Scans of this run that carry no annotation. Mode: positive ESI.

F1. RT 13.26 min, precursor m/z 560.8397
158.961 <23%>, 218.919 <8%>, 220.934 <75%>, 221.937 <6%>, 226.953 <12%>, 238.942 <8%>, 242.933 <5%>, 262.924 <7%>, 270.957 <7%>, 272.949 <9%>, 288.923 <100%>, 289.132 <8%>, 289.931 <7%>, 290.917 <10%>, 292.914 <8%>, 300.014 <7%>, 318.867 <9%>, 344.876 <6%>, 346.900 <7%>, 350.887 <14%>, 351.881 <7%>, 354.893 <6%>, 378.879 <8%>, 395.481 <6%>, 402.889 <6%>, 418.874 <6%>, 419.882 <6%>, 420.878 <7%>, 421.781 <6%>, 422.885 <8%>, 424.897 <8%>, 434.841 <6%>, 448.825 <6%>, 454.845 <8%>, 490.848 <6%>, 524.843 <6%>

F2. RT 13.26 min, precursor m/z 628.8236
220.936 <19%>, 220.967 <5%>, 221.930 <5%>, 222.939 <4%>, 226.949 <22%>, 227.958 <5%>, 238.960 <5%>, 265.958 <5%>, 288.921 <100%>, 289.928 <9%>, 290.924 <7%>, 292.910 <4%>, 294.934 <6%>, 335.880 <4%>, 344.214 <5%>, 348.879 <4%>, 352.924 <6%>, 356.910 <8%>, 357.917 <5%>, 362.927 <5%>, 404.913 <4%>, 418.879 <7%>, 419.881 <5%>, 420.875 <5%>, 424.884 <5%>, 467.818 <4%>, 472.885 <5%>, 476.944 <4%>, 484.822 <4%>, 488.844 <5%>, 500.227 <5%>, 502.870 <6%>, 596.311 <4%>, 622.848 <5%>

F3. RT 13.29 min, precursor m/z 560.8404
158.970 <25%>, 178.952 <14%>, 195.942 <15%>, 208.053 <10%>, 210.907 <12%>, 215.928 <15%>, 216.924 <17%>, 220.934 <78%>, 226.955 <15%>, 238.938 <14%>, 288.847 <11%>, 288.919 <100%>, 289.928 <28%>, 290.911 <11%>, 338.895 <11%>, 342.885 <14%>, 351.910 <17%>, 354.896 <13%>, 359.862 <12%>, 376.897 <10%>, 381.190 <11%>, 386.868 <10%>, 390.848 <14%>, 394.855 <12%>, 398.887 <13%>, 402.904 <11%>, 410.070 <13%>, 434.868 <12%>, 437.129 <12%>, 440.853 <11%>, 450.900 <16%>, 489.837 <11%>, 497.323 <12%>, 498.913 <11%>, 516.854 <12%>, 531.854 <12%>

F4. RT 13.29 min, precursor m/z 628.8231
158.960 <12%>, 184.092 <11%>, 200.952 <11%>, 220.936 <10%>, 226.953 <17%>, 242.919 <13%>, 244.927 <11%>, 274.944 <10%>, 288.919 <100%>, 289.931 <13%>, 289.968 <10%>, 304.912 <11%>, 330.915 <12%>, 356.104 <10%>, 356.911 <33%>, 358.900 <10%>, 362.925 <15%>, 418.886 <11%>, 421.863 <11%>, 421.902 <13%>, 422.873 <15%>, 424.890 <40%>, 431.919 <12%>, 466.849 <12%>, 484.855 <13%>, 486.858 <18%>, 492.890 <23%>, 516.825 <10%>, 523.165 <10%>, 556.805 <15%>, 560.799 <13%>, 572.086 <10%>, 590.827 <11%>, 591.745 <10%>, 613.115 <11%>, 625.800 <11%>

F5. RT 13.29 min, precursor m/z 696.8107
158.963 <16%>, 200.949 <10%>, 218.924 <12%>, 220.937 <19%>, 221.935 <10%>, 226.948 <19%>, 242.923 <9%>, 243.941 <11%>, 262.925 <9%>, 288.920 <100%>, 290.920 <11%>, 305.909 <11%>, 329.032 <9%>, 356.912 <14%>, 360.863 <8%>, 362.885 <8%>, 372.885 <9%>, 378.800 <9%>, 418.884 <10%>, 424.893 <24%>, 430.980 <10%>, 444.846 <8%>, 448.819 <8%>, 454.848 <13%>, 460.863 <10%>, 476.839 <10%>, 492.934 <8%>, 496.830 <9%>, 544.820 <12%>, 548.846 <13%>, 551.147 <8%>, 593.722 <9%>, 617.850 <11%>, 622.747 <11%>, 651.773 <8%>, 695.271 <8%>

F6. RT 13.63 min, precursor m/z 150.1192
107.069 <5%>, 120.081 <15%>, 121.085 <7%>, 134.096 <49%>, 135.104 <100%>, 136.106 <16%>

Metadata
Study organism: Scleractinia
MS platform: maXis
Preparation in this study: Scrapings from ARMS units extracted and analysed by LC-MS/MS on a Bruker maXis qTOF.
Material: ARMS unit scrapings
Setting: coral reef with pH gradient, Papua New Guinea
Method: maXis qTOF LC-MS
Study: Papua New Guinea pH gradient ARMS
Keywords: marine, coral, ARMS
